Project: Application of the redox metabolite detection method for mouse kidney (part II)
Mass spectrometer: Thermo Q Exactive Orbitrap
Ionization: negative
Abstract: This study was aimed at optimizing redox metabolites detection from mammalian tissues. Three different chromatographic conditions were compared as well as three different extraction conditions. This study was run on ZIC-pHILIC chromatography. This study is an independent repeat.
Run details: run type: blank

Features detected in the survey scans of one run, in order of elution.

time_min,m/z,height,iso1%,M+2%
18.21,157.051,3.7e4,-,-
18.21,107.934,3.4e4,-,-
18.21,227.072,2.8e4,-,-
18.23,169.087,5.7e4,-,-
18.23,135.030,5.3e4,-,-
18.23,156.921,4.1e4,-,-
18.23,257.925,2.8e4,-,-
18.23,161.009,2.5e4,-,-
18.26,348.862,3.9e4,-,-
18.26,179.056,3.9e4,-,-
18.26,137.024,3.4e4,-,-
18.26,299.888,2.5e4,-,-
18.28,148.962,4.6e4,-,-
18.28,113.024,4.3e4,-,-
18.28,223.134,3.5e4,-,-
18.28,213.143,3.2e4,-,-
18.28,187.098,2.9e4,-,-
18.28,276.926,2.8e4,-,-
18.31,103.040,4.9e4,-,-
18.31,166.023,4.5e4,-,-
18.31,169.124,3.1e4,-,-
18.31,72.970,3.1e4,-,-
18.31,352.870,2.8e4,-,-
18.31,454.838,2.7e4,-,-
18.31,134.895,2.5e4,-,-
18.33,96.985,3.8e4,-,-
18.33,299.888,3.8e4,-,-
18.33,156.955,3.5e4,-,-
18.33,255.901,3.4e4,-,-
18.33,125.061,3.1e4,-,-
18.33,96.988,2.6e4,-,-
18.33,93.019,2.5e4,-,-
18.36,235.954,5.8e4,-,-
18.36,160.949,4.4e4,-,-
18.36,150.002,4.1e4,-,-
18.36,392.835,3.5e4,-,-
18.36,134.961,2.8e4,-,-
18.38,183.103,3.8e4,-,-
18.38,188.954,3.4e4,-,-
18.38,102.056,3.3e4,-,-
18.38,442.833,3.1e4,-,-
18.38,116.080,3.1e4,-,-
18.41,159.103,2.6e4,-,-
18.41,346.878,2.6e4,-,-
18.43,99.009,3.8e4,-,-
18.43,372.877,2.5e4,-,-
18.46,476.807,2.9e4,-,-
18.46,92.025,2.8e4,-,-
18.46,103.999,2.7e4,-,-
18.46,190.919,2.6e4,-,-
18.48,184.961,3.2e4,-,-
18.48,272.929,2.7e4,-,-
18.48,400.840,2.7e4,-,-
18.48,292.192,2.4e4,-,-
18.48,336.899,2.4e4,-,-
18.51,112.999,4.5e4,-,-
18.51,141.092,4.1e4,-,-
18.51,200.174,3.6e4,-,-
18.51,100.040,3.3e4,-,-
18.51,159.066,3.2e4,-,-
18.51,157.909,3.0e4,-,-
18.53,137.036,3.9e4,-,-
18.53,111.020,3.1e4,-,-
18.53,114.020,3.0e4,-,-
18.53,370.843,3.0e4,-,-
18.53,277.145,2.6e4,-,-
18.56,156.955,3.5e4,-,-
18.56,187.098,2.8e4,-,-
18.56,272.929,2.5e4,-,-
18.58,362.855,3.7e4,-,-
18.61,299.888,4.5e4,-,-
18.61,160.949,3.3e4,-,-
18.61,198.950,3.0e4,-,-
18.61,107.050,2.9e4,-,-
18.61,446.821,2.8e4,-,-
18.61,346.878,2.5e4,-,-
18.63,122.033,4.2e4,-,-
18.63,371.066,3.8e4,-,-
18.63,194.082,3.8e4,-,-
18.63,188.954,3.2e4,-,-
18.63,185.118,3.0e4,-,-
18.63,255.900,2.8e4,-,-
18.63,137.941,2.7e4,-,-
18.63,126.020,2.4e4,-,-
18.66,256.916,3.6e4,-,-
18.66,450.818,3.2e4,-,-
18.66,107.934,2.7e4,-,-
18.66,103.999,2.5e4,-,-
18.66,191.020,2.5e4,-,-
18.68,137.024,3.9e4,-,-
18.68,173.082,3.3e4,-,-
18.68,542.792,2.9e4,-,-
18.68,164.939,2.7e4,-,-
18.71,115.004,3.5e4,-,-
18.71,234.158,3.4e4,-,-
18.71,223.076,2.9e4,-,-
18.71,278.881,2.8e4,-,-
18.71,178.975,2.8e4,-,-
18.71,86.025,2.7e4,-,-
18.73,178.903,5.4e4,-,-
18.73,183.103,4.7e4,-,-
18.73,122.025,4.4e4,-,-
18.73,221.182,3.1e4,-,-
18.73,208.954,3.1e4,-,-
18.73,112.040,2.7e4,-,-
18.73,93.019,2.7e4,-,-
18.73,265.164,2.5e4,-,-
18.73,339.871,2.4e4,-,-
18.76,255.919,4.1e4,-,-
18.76,172.917,3.6e4,-,-
18.76,352.870,3.4e4,-,-
18.76,157.051,3.1e4,-,-
18.76,320.866,3.0e4,-,-
18.76,333.896,2.5e4,-,-
18.76,197.903,2.5e4,-,-
18.78,520.809,3.0e4,-,-
18.78,389.851,2.8e4,-,-
18.81,114.020,3.6e4,-,-
18.81,116.035,3.0e4,-,-
18.81,240.888,2.6e4,-,-
18.81,292.916,2.5e4,-,-
18.83,147.030,3.4e4,-,-
18.83,237.871,3.2e4,-,-
18.83,476.808,2.9e4,-,-
18.83,266.901,2.8e4,-,-
18.83,234.933,2.7e4,-,-
18.86,377.860,3.8e4,-,-
18.86,220.147,3.6e4,-,-
18.86,234.158,2.8e4,-,-
18.86,282.911,2.7e4,-,-
18.88,169.087,5.3e4,-,-
18.88,436.827,4.8e4,-,-
18.88,211.134,3.4e4,-,-
18.88,223.134,2.9e4,-,-
18.88,235.905,2.6e4,-,-
18.88,400.841,2.6e4,-,-
18.91,170.028,4.2e4,-,-
18.91,105.056,3.2e4,-,-
18.91,158.909,3.1e4,-,-
18.91,276.932,2.9e4,-,-
18.91,153.092,2.8e4,-,-
18.91,284.867,2.7e4,-,-
18.96,297.917,2.5e4,-,-
18.98,352.870,4.4e4,-,-
18.98,370.853,2.9e4,-,-
18.98,416.854,2.9e4,-,-
18.98,224.916,2.8e4,-,-
18.98,235.905,2.8e4,-,-
18.98,156.954,2.6e4,-,-
19.01,199.098,4.4e4,-,-
19.01,456.835,3.4e4,-,-
19.01,99.926,3.2e4,-,-
19.01,254.931,3.1e4,-,-
19.01,112.040,3.1e4,-,-
19.01,163.077,2.9e4,-,-
19.01,343.871,2.8e4,-,-
19.01,340.862,2.5e4,-,-
19.03,137.025,3.4e4,-,-
19.03,161.009,2.9e4,-,-
19.03,150.002,2.6e4,-,-
19.03,147.030,2.5e4,-,-
19.06,291.895,4.4e4,-,-
19.06,194.940,3.8e4,-,-
19.06,111.045,3.3e4,-,-
19.06,111.009,3.2e4,-,-
19.06,121.041,3.2e4,-,-
19.06,221.155,3.1e4,-,-
19.06,185.118,2.9e4,-,-
19.06,196.936,2.6e4,-,-
19.06,393.846,2.5e4,-,-
19.06,160.970,2.5e4,-,-
19.08,122.025,3.9e4,-,-
19.08,200.174,3.5e4,-,-
19.08,208.954,3.0e4,-,-
19.08,157.051,2.7e4,-,-
19.08,282.911,2.6e4,-,-
19.11,155.071,3.8e4,-,-
19.11,323.874,3.7e4,-,-
19.11,516.800,3.1e4,-,-
19.11,173.118,2.7e4,-,-
19.13,135.030,5.1e4,-,-
19.13,239.140,5.1e4,-,-
19.13,179.056,3.8e4,-,-
19.13,88.040,3.7e4,-,-
19.13,278.881,2.7e4,-,-
19.13,246.904,2.4e4,-,-
19.16,169.087,5.6e4,-,-
19.16,147.030,4.4e4,-,-
19.16,223.134,3.0e4,-,-
19.16,116.035,2.7e4,-,-
19.16,114.952,2.6e4,-,-
19.16,161.046,2.6e4,-,-
19.16,124.040,2.6e4,-,-
19.18,299.888,3.8e4,-,-
19.18,319.884,3.6e4,-,-
19.18,378.859,3.0e4,-,-
19.18,370.853,2.8e4,-,-
19.18,292.917,2.7e4,-,-
19.18,542.792,2.5e4,-,-
19.21,360.888,3.8e4,-,-
